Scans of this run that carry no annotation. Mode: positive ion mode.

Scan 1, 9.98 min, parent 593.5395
(151.0690, 18),(162.9053, 18),(165.0950, 20),(183.1231, 18),(195.1008, 30),(217.1960, 18),(221.1135, 20),(263.1274, 19),(309.9028, 20),(315.1932, 20),(369.3053, 18),(380.3220, 19),(393.4085, 18),(413.2105, 18),(421.2967, 30),(427.2122, 17),(454.3429, 23),(459.7687, 18),(461.3657, 27),(466.3968, 19),(488.3844, 17),(523.3401, 23),(525.2990, 30),(557.4609, 18),(558.4711, 22),(570.3266, 22),(576.4946, 18),(576.5731, 23),(577.1944, 18),(577.5004, 19),(589.4436, 18),(590.4260, 20),(590.4904, 21),(591.2420, 17),(591.4058, 40),(591.4565, 100)

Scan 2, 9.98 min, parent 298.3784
(69.9597, 64),(104.8965, 64),(116.0887, 80),(122.1470, 100),(123.0812, 75),(125.1360, 75),(166.1628, 82),(184.8873, 82),(229.2193, 60),(232.9760, 87),(235.2044, 96),(237.9895, 64),(257.2446, 87),(265.1647, 75)

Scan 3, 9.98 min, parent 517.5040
(107.9652, 33),(147.0777, 33),(149.0970, 32),(151.1522, 32),(178.0377, 29),(200.1326, 33),(207.0883, 31),(257.1776, 36),(271.2189, 32),(275.1620, 36),(289.1752, 31),(308.9158, 44),(318.2101, 29),(343.2123, 39),(344.2259, 100),(381.2888, 35),(382.8484, 34),(403.2327, 31),(415.3690, 34),(439.3596, 45),(441.3173, 31),(449.3544, 33),(453.3362, 88),(472.3456, 33),(478.4539, 40),(485.8067, 30),(491.3967, 30),(502.3970, 43),(504.2978, 33),(514.3874, 33),(514.4297, 34),(514.6045, 32),(515.2753, 33),(515.3125, 33),(515.3757, 66),(517.5114, 34)

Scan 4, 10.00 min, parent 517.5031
(123.1188, 22),(133.0912, 32),(140.0525, 22),(163.0766, 22),(212.1064, 23),(219.0652, 20),(234.0891, 19),(246.9527, 23),(254.2823, 19),(261.1786, 23),(270.3056, 20),(275.1580, 33),(304.2685, 23),(313.1515, 22),(321.2880, 19),(355.2521, 22),(379.2909, 20),(386.8731, 20),(427.3195, 20),(441.3311, 46),(442.3470, 20),(447.1894, 29),(448.2883, 19),(448.3473, 23),(450.3802, 19),(453.2350, 19),(453.3300, 100),(454.3363, 24),(481.3223, 23),(499.3532, 42),(500.3605, 22),(501.2822, 21),(514.4976, 19),(515.0157, 28),(515.3668, 60),(515.8469, 19)

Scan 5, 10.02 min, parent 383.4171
(91.0559, 21),(107.0847, 15),(125.1385, 16),(128.0665, 19),(143.0854, 23),(145.1018, 16),(151.1550, 16),(153.0543, 16),(157.1083, 26),(159.1170, 15),(160.1175, 19),(163.1076, 21),(171.1068, 21),(173.0793, 15),(173.1328, 19),(183.1185, 15),(185.1358, 15),(186.1055, 16),(187.1602, 18),(198.1424, 30),(199.1452, 20),(205.1926, 27),(207.2091, 17),(215.0914, 16),(219.2128, 30),(228.1187, 17),(245.1522, 15),(253.1970, 16),(266.2032, 16),(301.1775, 17),(324.2769, 18),(340.2192, 17),(355.3354, 26),(365.3207, 100),(366.3264, 34),(381.2276, 14)

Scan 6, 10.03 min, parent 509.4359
(199.0481, 7),(207.0144, 6),(217.1144, 6),(226.9488, 7),(228.1427, 6),(233.1528, 6),(237.0946, 6),(237.1804, 6),(239.0164, 6),(262.2606, 7),(268.8197, 6),(275.2056, 6),(290.2020, 6),(347.2947, 6),(380.2531, 6),(382.9350, 6),(386.2166, 6),(399.3197, 6),(414.1544, 5),(441.3349, 100),(442.3354, 56),(451.3527, 6),(465.3758, 6),(466.3765, 7),(467.3445, 9),(469.3633, 6),(471.0892, 10),(482.3495, 6),(489.3535, 5),(492.3952, 7),(506.3413, 6),(507.3232, 18),(507.3510, 19),(507.3647, 22),(507.4287, 6)

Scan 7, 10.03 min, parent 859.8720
(108.0378, 3),(222.8958, 3),(297.1167, 3),(306.8881, 5),(362.9368, 3),(364.9562, 3),(379.9234, 4),(414.9565, 3),(441.3318, 100),(442.3339, 25),(443.3339, 3),(482.3521, 5),(494.5709, 5),(656.8105, 3),(855.6210, 3),(857.4923, 4)

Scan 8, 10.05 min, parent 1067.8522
(137.0201, 25),(218.1097, 24),(226.9532, 39),(237.0857, 23),(283.0376, 23),(365.1945, 89),(366.1855, 29),(370.3704, 23),(410.4864, 25),(458.8749, 23),(479.2639, 80),(480.2534, 29),(491.2265, 27),(497.2712, 58),(545.4003, 23),(579.3544, 23),(593.3234, 100),(594.3322, 38),(595.3177, 31),(611.3365, 63),(612.3392, 50),(638.1598, 23),(659.2920, 24),(707.3882, 93),(708.3845, 46),(721.3671, 23),(725.4148, 55),(726.4025, 38),(821.4622, 86),(822.4775, 43),(839.4687, 32),(840.4753, 34),(935.5387, 34),(936.5381, 50),(953.5298, 31),(954.5543, 25)

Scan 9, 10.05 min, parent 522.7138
(109.0974, 30),(122.0639, 34),(129.0574, 39),(167.0032, 31),(202.0916, 30),(207.0021, 32),(219.1188, 38),(224.9923, 40),(225.0251, 29),(231.1673, 32),(235.1717, 31),(235.2039, 78),(236.2073, 29),(254.2545, 34),(267.2076, 38),(270.3191, 100),(311.3031, 30),(320.8663, 36),(381.3408, 30),(388.8649, 30),(410.1881, 30),(429.3303, 41),(441.9090, 34),(447.0014, 34),(453.3261, 47),(464.5055, 33),(483.3076, 51),(485.3262, 34),(491.0237, 36),(495.2699, 33),(503.4064, 41),(519.3539, 42),(519.3904, 46),(519.4378, 34),(519.8283, 31),(520.5831, 42)

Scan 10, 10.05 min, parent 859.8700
(158.9627, 6),(159.1147, 6),(193.0448, 8),(226.9610, 8),(253.2149, 6),(257.9960, 7),(275.1498, 8),(317.0942, 6),(320.8646, 8),(321.8597, 7),(342.0645, 6),(368.8747, 6),(380.2846, 6),(430.3410, 6),(434.2919, 6),(434.6942, 6),(441.3331, 100),(442.3376, 35),(443.3456, 6),(445.3364, 6),(477.2943, 6),(483.3756, 6),(484.3799, 6),(508.2797, 6),(513.2532, 6),(524.3110, 7),(549.4446, 8),(607.3913, 6),(649.1593, 8),(682.3683, 6),(687.4766, 6),(688.5152, 6),(792.5446, 11),(793.5657, 6),(836.6442, 7),(857.5667, 6)

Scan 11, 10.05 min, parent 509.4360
(61.9315, 8),(93.0682, 7),(135.1123, 7),(138.1006, 7),(172.0941, 7),(182.0940, 9),(205.1238, 7),(232.1485, 9),(235.1260, 9),(247.2474, 8),(253.3004, 10),(270.3228, 10),(311.2504, 7),(316.8073, 8),(318.2858, 7),(339.2771, 7),(342.8193, 8),(355.2906, 7),(356.1989, 10),(374.2172, 9),(379.3423, 8),(383.1107, 7),(391.3092, 8),(409.2296, 7),(439.2402, 7),(441.3345, 100),(442.3361, 36),(443.3431, 10),(453.8126, 7),(467.4003, 8),(471.7964, 8),(490.4727, 7),(506.3535, 7),(506.4153, 7),(507.3369, 47),(507.7987, 7)

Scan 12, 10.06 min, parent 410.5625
(95.0849, 23),(125.1342, 25),(133.9837, 30),(177.0521, 17),(181.1662, 21),(185.0134, 18),(186.2198, 24),(195.0948, 27),(199.1690, 20),(216.2653, 21),(217.1939, 18),(225.0729, 19),(243.9359, 18),(245.0559, 24),(257.1945, 20),(295.1483, 19),(303.2983, 22),(333.2714, 23),(351.2741, 17),(352.2799, 20),(373.1902, 19),(387.3636, 17),(394.4030, 100),(395.3628, 20),(408.3083, 18)

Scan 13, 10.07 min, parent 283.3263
(95.0835, 12),(97.0616, 13),(97.0997, 8),(107.0893, 8),(109.1034, 7),(121.1000, 28),(121.1270, 8),(123.1159, 21),(125.0941, 7),(126.1311, 7),(129.0946, 8),(135.1166, 17),(136.9153, 7),(137.1326, 25),(139.1103, 8),(139.1470, 12),(149.1328, 33),(150.1384, 8),(151.1474, 11),(153.1234, 8),(157.1181, 7),(163.1463, 20),(167.1471, 7),(171.1388, 12),(179.1790, 8),(191.1831, 7),(195.1848, 8),(196.2147, 8),(199.1718, 7),(214.1519, 7),(219.2109, 100),(220.2131, 19),(237.2214, 89),(238.2263, 22),(239.8694, 9),(281.2794, 7)

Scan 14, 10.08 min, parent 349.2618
(97.0997, 38),(132.9928, 26),(216.0282, 26),(217.0999, 27),(218.1772, 34),(244.0476, 40),(265.1526, 29),(291.2064, 40),(291.2607, 30),(303.2219, 31),(305.1584, 29),(306.2507, 31),(311.2979, 100),(331.2112, 26),(333.2857, 28),(347.2208, 28),(347.2525, 61),(347.2987, 32)

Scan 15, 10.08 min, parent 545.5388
(107.0804, 24),(121.1073, 25),(129.9880, 27),(137.0946, 23),(195.0986, 22),(196.1506, 28),(201.1479, 21),(204.1105, 22),(207.1004, 22),(235.1380, 23),(270.9754, 26),(275.2289, 22),(279.2309, 24),(288.2632, 24),(291.1909, 46),(309.1764, 26),(333.2966, 28),(370.1902, 22),(371.2936, 24),(377.1441, 23),(392.1636, 26),(403.1501, 21),(421.3447, 22),(437.2198, 23),(463.3438, 23),(475.3746, 26),(481.2533, 34),(499.3918, 24),(503.2990, 28),(504.3217, 28),(515.3285, 21),(528.3231, 23),(542.4056, 32),(543.3144, 44),(543.4026, 100),(543.5324, 22)

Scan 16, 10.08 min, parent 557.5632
(96.0887, 45),(109.0994, 35),(139.1125, 47),(189.0898, 37),(233.1074, 41),(241.0758, 41),(261.1181, 39),(264.9388, 48),(271.0821, 46),(271.2230, 36),(273.1631, 46),(291.2701, 100),(292.1646, 35),(299.1370, 35),(327.2075, 38),(328.2377, 35),(350.9383, 48),(351.3037, 49),(382.0636, 43),(415.2609, 36),(419.2683, 38),(434.3621, 39),(440.3958, 37),(453.3081, 39),(455.3098, 46),(461.7647, 44),(470.2003, 43),(488.3507, 36),(490.3667, 41),(497.3042, 44),(520.4633, 39),(554.2220, 36),(555.2881, 84),(555.3597, 39),(555.4205, 87),(555.5289, 36)

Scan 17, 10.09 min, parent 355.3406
(109.1060, 36),(114.0746, 20),(125.0990, 21),(131.0865, 22),(133.0828, 24),(139.1506, 28),(149.1272, 21),(173.1010, 21),(175.1094, 20),(183.0678, 24),(187.0576, 20),(197.9696, 21),(200.8524, 24),(205.0874, 21),(250.1852, 24),(279.0789, 29),(283.2628, 23),(288.9370, 29),(289.9254, 21),(293.2856, 23),(294.2850, 21),(312.3276, 25),(315.1544, 30),(319.2175, 23),(331.2992, 17),(336.2978, 21),(338.1503, 33),(352.3241, 32),(353.1479, 21),(353.1750, 43),(353.2683, 20),(353.3244, 100),(353.3966, 20),(355.3453, 36)

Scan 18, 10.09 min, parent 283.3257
(91.0544, 8),(97.1021, 8),(101.0610, 8),(109.0999, 22),(111.1146, 12),(115.0756, 8),(121.0991, 14),(123.1156, 13),(135.1163, 26),(136.1207, 9),(139.1107, 11),(139.1471, 7),(141.1268, 8),(142.1331, 7),(149.1333, 20),(152.1505, 8),(153.1273, 19),(153.1577, 8),(156.1002, 8),(163.1500, 19),(167.1400, 8),(171.1398, 10),(177.0712, 10),(177.1653, 27),(195.1772, 8),(195.2077, 12),(199.1626, 8),(199.1837, 8),(217.1037, 7),(218.8574, 7),(219.2106, 96),(220.2161, 25),(227.1980, 14),(227.2220, 7),(237.2207, 100),(238.2218, 22)

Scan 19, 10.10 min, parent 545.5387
(107.0499, 30),(109.1185, 42),(119.0886, 37),(129.9976, 42),(146.1078, 35),(150.0861, 31),(171.1224, 34),(177.1189, 35),(185.1196, 36),(207.0926, 31),(227.0151, 29),(231.1015, 40),(237.0681, 40),(243.1945, 31),(257.8818, 31),(264.2633, 30),(268.2079, 42),(279.2352, 33),(291.1966, 45),(308.8899, 32),(309.2020, 30),(311.1917, 31),(322.2714, 32),(389.3646, 32),(403.2754, 34),(437.2422, 32),(460.8989, 35),(475.3937, 31),(477.3653, 39),(481.3951, 31),(503.1312, 31),(525.4408, 30),(542.2687, 37),(542.4124, 30),(543.3592, 100),(543.4009, 78)

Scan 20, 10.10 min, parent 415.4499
(93.0781, 38),(105.0644, 29),(106.0804, 43),(107.0829, 34),(119.0886, 28),(120.0938, 38),(121.0990, 36),(123.0923, 42),(133.0622, 28),(147.1269, 28),(159.1180, 36),(160.1283, 40),(163.1360, 29),(175.1437, 34),(176.1193, 35),(183.1136, 30),(199.1537, 36),(205.1957, 34),(216.1109, 32),(230.1648, 32),(237.9881, 31),(252.1782, 36),(252.8770, 33),(283.1656, 32),(287.2686, 28),(299.2310, 30),(330.2101, 35),(356.3017, 38),(359.2972, 28),(374.3108, 45),(397.3487, 40),(400.3439, 36),(401.3451, 54),(413.2709, 100),(413.3410, 74),(413.7757, 31)

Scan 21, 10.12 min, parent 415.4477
(107.0862, 84),(121.0991, 49),(135.1180, 44),(145.1192, 49),(150.0968, 48),(159.1146, 70),(161.1313, 45),(169.0963, 51),(171.1179, 52),(213.1666, 43),(217.0987, 46),(217.1939, 53),(227.1750, 55),(227.2005, 47),(229.1586, 48),(244.1895, 55),(252.1888, 43),(271.2013, 89),(277.9047, 47),(281.8960, 53),(282.3138, 45),(301.2285, 52),(308.9612, 47),(313.2588, 61),(349.2807, 44),(355.3496, 48),(369.3094, 44),(372.1598, 44),(377.3559, 54),(383.3356, 43),(395.3276, 44),(397.3468, 44),(410.2960, 45),(413.2268, 66),(413.2773, 100),(413.5023, 49)

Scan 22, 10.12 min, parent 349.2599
(113.0573, 50),(169.0989, 54),(189.0147, 37),(207.0219, 48),(249.1865, 60),(291.2596, 36),(293.2875, 45),(304.7230, 46),(306.2507, 42),(307.2220, 46),(343.6513, 58),(347.1614, 33),(347.2535, 100),(349.2611, 27)

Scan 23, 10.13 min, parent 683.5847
(127.0342, 60),(158.9678, 75),(199.1031, 62),(214.1798, 63),(226.9711, 69),(233.9819, 72),(257.0688, 57),(275.0562, 68),(286.0739, 57),(295.0582, 74),(297.1330, 65),(301.1842, 84),(307.8116, 65),(317.1037, 57),(355.2466, 65),(357.2613, 81),(368.2281, 63),(405.1133, 62),(406.1352, 65),(428.3611, 57),(436.2254, 57),(441.3311, 78),(454.3248, 57),(455.2328, 68),(498.4270, 59),(505.3406, 59),(543.4719, 74),(582.4326, 65),(604.4376, 60),(619.4065, 66),(664.5645, 66),(679.4710, 69),(680.4229, 69),(680.5347, 59),(680.5762, 60),(681.4497, 100)

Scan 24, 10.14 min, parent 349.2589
(121.0996, 40),(123.0826, 37),(141.0964, 27),(148.0002, 34),(181.9613, 37),(194.1648, 38),(240.0349, 40),(240.2661, 36),(277.2154, 41),(304.1885, 48),(305.2375, 33),(308.2763, 47),(311.2073, 38),(315.3029, 37),(318.3203, 42),(347.1286, 73),(347.1692, 37),(347.2505, 100)

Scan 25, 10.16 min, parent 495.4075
(137.1283, 22),(138.0900, 21),(145.0713, 22),(148.1212, 25),(158.9667, 24),(183.1357, 19),(207.0448, 23),(215.0835, 19),(226.9524, 100),(229.1647, 24),(242.2460, 19),(242.2799, 30),(251.0463, 21),(265.2098, 19),(293.2223, 21),(295.9509, 24),(325.3305, 20),(336.2007, 33),(362.9347, 28),(389.3663, 19),(409.4903, 21),(430.9318, 20),(431.1206, 19),(436.3044, 19),(455.3089, 24),(463.2662, 25),(485.9086, 23),(490.7937, 20),(492.3137, 25),(492.3744, 32),(492.5550, 29),(493.3157, 43),(493.3867, 33),(493.4651, 21),(493.5572, 27),(495.4146, 28)

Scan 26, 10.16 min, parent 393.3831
(121.1039, 32),(139.0737, 38),(145.1025, 38),(149.0220, 100),(150.0275, 76),(151.0291, 34),(159.1134, 44),(166.1621, 31),(167.0336, 78),(199.1509, 47),(201.1693, 38),(209.0481, 47),(211.7639, 41),(226.9501, 35),(238.0597, 39),(323.9646, 37),(327.2174, 35),(333.2775, 34),(377.3314, 31),(379.1747, 39),(391.1884, 33),(391.2929, 38),(391.3377, 31)

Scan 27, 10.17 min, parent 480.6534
(123.0782, 21),(125.0172, 24),(127.0721, 21),(196.1772, 23),(235.1155, 22),(235.2010, 24),(247.2054, 31),(254.2818, 20),(256.2639, 25),(269.3149, 27),(286.3129, 24),(323.3059, 28),(344.8031, 23),(354.2852, 26),(358.2511, 35),(395.1394, 25),(397.2147, 27),(404.2007, 26),(405.2935, 27),(407.1945, 24),(413.2640, 100),(421.8751, 23),(440.3159, 21),(441.2989, 21),(447.3834, 27),(453.1042, 22),(455.6745, 26),(463.2533, 23),(466.3548, 23),(466.4030, 31),(474.3032, 21),(476.9024, 21),(477.3274, 36),(478.3221, 27),(478.3904, 32)

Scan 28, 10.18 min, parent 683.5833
(109.1065, 79),(121.0995, 57),(155.1056, 76),(158.9578, 60),(165.0560, 71),(169.1067, 85),(179.0873, 71),(184.1120, 78),(215.0874, 72),(226.9526, 100),(273.1784, 67),(282.9727, 64),(317.1923, 61),(327.0518, 65),(333.1804, 61),(343.1388, 65),(356.1001, 60),(357.1447, 64),(357.2600, 67),(374.9093, 72),(378.3189, 62),(399.1761, 57),(404.3288, 65),(414.2633, 71),(416.2745, 65),(473.1945, 74),(473.3070, 58),(495.3002, 74),(506.2689, 76),(522.1484, 60),(546.3702, 74),(614.3419, 86),(614.4088, 61),(619.3506, 86),(635.3980, 61),(681.3640, 60)

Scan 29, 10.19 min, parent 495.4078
(145.0545, 21),(198.1273, 24),(226.9506, 100),(228.9659, 26),(237.7804, 19),(241.1210, 22),(242.2904, 21),(249.1865, 20),(270.3182, 20),(277.1721, 22),(319.2175, 29),(333.1140, 21),(336.8029, 27),(355.2858, 20),(356.9229, 41),(362.9361, 34),(363.2091, 21),(364.1920, 19),(406.4640, 22),(453.3400, 20),(463.2996, 25),(471.3869, 20),(474.3248, 20),(478.4330, 42),(478.8553, 20),(492.2859, 21),(492.3676, 21),(492.5497, 27),(493.2488, 26),(493.3385, 23),(493.4169, 30),(493.4543, 21),(493.5476, 27),(495.4129, 20)

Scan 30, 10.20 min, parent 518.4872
(95.0915, 9),(113.0953, 9),(121.1017, 8),(135.9124, 9),(175.1049, 9),(177.0561, 8),(180.1112, 11),(184.9580, 11),(212.0825, 11),(249.0650, 12),(264.2644, 8),(272.7346, 8),(287.1552, 9),(296.7661, 8),(301.2354, 9),(305.1266, 32),(306.1304, 28),(343.1903, 8),(361.1915, 100),(362.1983, 25),(362.9210, 10),(363.2034, 8),(375.2946, 11),(382.3467, 8),(417.2560, 15),(418.2660, 9),(437.0985, 9),(443.3858, 8),(463.3646, 11),(469.9409, 8),(473.3185, 99),(474.3196, 70),(475.3281, 22),(504.3212, 8),(506.0699, 8),(515.3375, 8)

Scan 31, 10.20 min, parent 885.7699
(134.9538, 3),(242.1231, 3),(319.2216, 6),(377.3404, 3),(413.2627, 25),(414.2709, 12),(494.5618, 26),(495.2994, 100),(495.5692, 12),(496.3002, 25),(497.3051, 9),(517.3552, 4),(578.4012, 3),(783.5646, 5),(881.3638, 4),(883.6315, 6)

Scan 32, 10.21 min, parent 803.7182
(189.0127, 3),(301.1401, 10),(413.2660, 100),(414.2688, 23),(415.2714, 4)

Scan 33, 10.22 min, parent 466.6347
(127.0950, 67),(135.1112, 53),(137.1309, 51),(158.9741, 77),(177.1040, 71),(227.1064, 66),(239.1912, 50),(242.2814, 51),(252.1260, 56),(261.9122, 53),(265.9594, 97),(268.3008, 64),(270.3154, 77),(309.3396, 53),(332.2581, 53),(346.2646, 81),(385.2787, 61),(401.9284, 66),(404.4254, 63),(419.3710, 57),(425.3732, 57),(425.7508, 74),(427.2836, 50),(428.2794, 60),(431.2783, 61),(449.3391, 61),(450.4575, 79),(460.0050, 61),(463.3102, 51),(463.7767, 60),(464.2683, 80),(464.2981, 100)

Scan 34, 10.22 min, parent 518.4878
(129.9847, 31),(130.1619, 32),(166.0880, 28),(178.1303, 30),(181.1223, 27),(221.1134, 28),(222.2154, 27),(226.9550, 27),(233.1110, 28),(236.2155, 36),(242.9571, 30),(249.0770, 28),(253.0431, 28),(253.1317, 33),(269.1390, 31),(269.2010, 29),(281.2254, 31),(305.1295, 75),(317.2034, 27),(322.1376, 27),(346.2090, 27),(361.1953, 98),(362.2359, 33),(414.4301, 27),(450.3434, 33),(451.3726, 93),(452.3754, 59),(473.3108, 100),(474.3138, 64),(485.2912, 30),(503.3083, 30),(515.3663, 33),(516.3728, 40),(516.4476, 30),(516.5120, 28),(516.7845, 27)

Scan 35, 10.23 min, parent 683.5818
(161.0604, 59),(168.1793, 62),(187.0914, 46),(189.0013, 52),(193.1544, 53),(226.9502, 100),(232.9821, 53),(259.0862, 46),(277.1097, 56),(295.1827, 51),(315.1938, 53),(327.1135, 53),(327.1891, 49),(329.1536, 48),(356.1833, 48),(371.0672, 54),(375.1489, 56),(402.3159, 47),(408.3805, 62),(413.3250, 47),(454.1644, 57),(460.7650, 55),(491.3325, 49),(497.2824, 51),(497.4200, 47),(532.3972, 47),(535.1462, 61),(535.3994, 49),(536.2146, 71),(540.3463, 52),(562.3033, 54),(575.3581, 52),(597.3273, 66),(608.3976, 55),(637.3265, 59),(681.4134, 89)

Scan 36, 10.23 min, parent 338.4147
(107.0860, 6),(109.0980, 7),(114.0922, 6),(123.1143, 11),(125.1385, 8),(128.1132, 10),(133.0928, 6),(135.1209, 13),(137.1325, 12),(138.1299, 6),(140.1484, 8),(149.1331, 12),(153.1273, 7),(163.1460, 12),(170.1512, 13),(184.8933, 7),(185.1729, 7),(191.1766, 6),(198.1832, 8),(204.9576, 8),(207.2092, 7),(226.2152, 15),(233.2268, 8),(237.2656, 6),(240.2314, 15),(241.0781, 7),(254.2698, 6),(297.6928, 8),(299.3188, 10),(301.2773, 7),(303.3031, 31),(304.3052, 14),(305.6968, 7),(321.3157, 100),(322.3190, 15),(336.1684, 8)

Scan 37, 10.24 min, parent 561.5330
(122.0965, 36),(152.0753, 18),(169.1664, 23),(173.0795, 78),(191.1134, 21),(205.1196, 18),(206.1500, 18),(233.1764, 18),(235.1281, 18),(249.1241, 20),(249.1806, 25),(254.2282, 19),(261.1908, 18),(263.9771, 18),(275.1965, 50),(291.1931, 27),(331.1761, 19),(334.2116, 28),(347.2173, 100),(348.2198, 18),(375.2443, 25),(376.2556, 24),(389.2513, 21),(391.3009, 18),(417.3008, 23),(418.3067, 41),(419.2998, 30),(473.4506, 19),(491.2441, 21),(515.0399, 18),(525.3960, 19),(543.4053, 45),(544.4307, 35),(558.4238, 24),(559.3934, 33),(559.4354, 38)

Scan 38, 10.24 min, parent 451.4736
(91.9591, 10),(109.0526, 7),(133.0997, 7),(135.1160, 6),(159.1111, 8),(189.0150, 8),(205.0886, 8),(210.1574, 8),(219.1767, 10),(248.1327, 7),(259.2110, 7),(289.2059, 7),(295.1236, 9),(296.3040, 7),(334.2740, 7),(336.8509, 7),(369.3023, 8),(372.6518, 8),(381.2760, 7),(389.3433, 8),(393.2083, 12),(395.3655, 8),(403.2738, 9),(407.2754, 8),(408.2557, 7),(413.2663, 100),(414.2707, 20),(417.3597, 7),(432.3119, 10),(436.3383, 7),(442.0091, 7),(448.3588, 11),(449.2860, 5),(449.3409, 8),(449.3980, 8)

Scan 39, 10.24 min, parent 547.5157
(120.0531, 19),(164.0439, 20),(165.0511, 17),(166.0595, 43),(193.0907, 16),(221.1489, 14),(234.1528, 10),(236.0985, 10),(239.2034, 12),(247.1370, 10),(261.2267, 13),(278.1075, 10),(279.1271, 13),(282.1034, 12),(305.1383, 10),(307.1383, 11),(315.0206, 11),(325.3274, 11),(349.1771, 12),(352.2550, 10),(373.1782, 13),(415.3054, 11),(417.7378, 10),(430.7288, 17),(435.4202, 11),(481.2628, 15),(501.3148, 10),(503.2344, 10),(515.3741, 10),(516.3638, 10),(529.3785, 16),(530.3824, 13),(540.3138, 10),(545.3839, 50),(545.4156, 100),(545.6132, 10)

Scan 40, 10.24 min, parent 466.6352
(135.1228, 59),(137.1169, 62),(146.0678, 62),(187.0777, 61),(189.0204, 89),(190.9842, 56),(197.1067, 67),(209.0829, 86),(222.1145, 56),(242.2907, 58),(265.9637, 85),(281.1419, 100),(305.1752, 70),(311.6711, 80),(336.2673, 56),(349.1994, 67),(362.3419, 59),(396.3235, 64),(407.4400, 56),(423.3180, 59),(427.2752, 70),(427.9006, 68),(433.9517, 80),(447.3378, 73),(447.4261, 61),(450.2251, 89),(450.4911, 61),(463.4325, 71),(463.7825, 92),(464.2198, 77),(464.3590, 62),(464.7829, 67)

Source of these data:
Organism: Cyanobacteria
MS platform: maXis
Preparation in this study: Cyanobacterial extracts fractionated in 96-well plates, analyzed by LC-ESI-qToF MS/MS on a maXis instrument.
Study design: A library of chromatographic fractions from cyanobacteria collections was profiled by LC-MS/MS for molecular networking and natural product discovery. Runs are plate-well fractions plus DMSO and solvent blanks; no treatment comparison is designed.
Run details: method: LC-ESI-qToF MS/MS, maXis
Study: Cyanobacteria
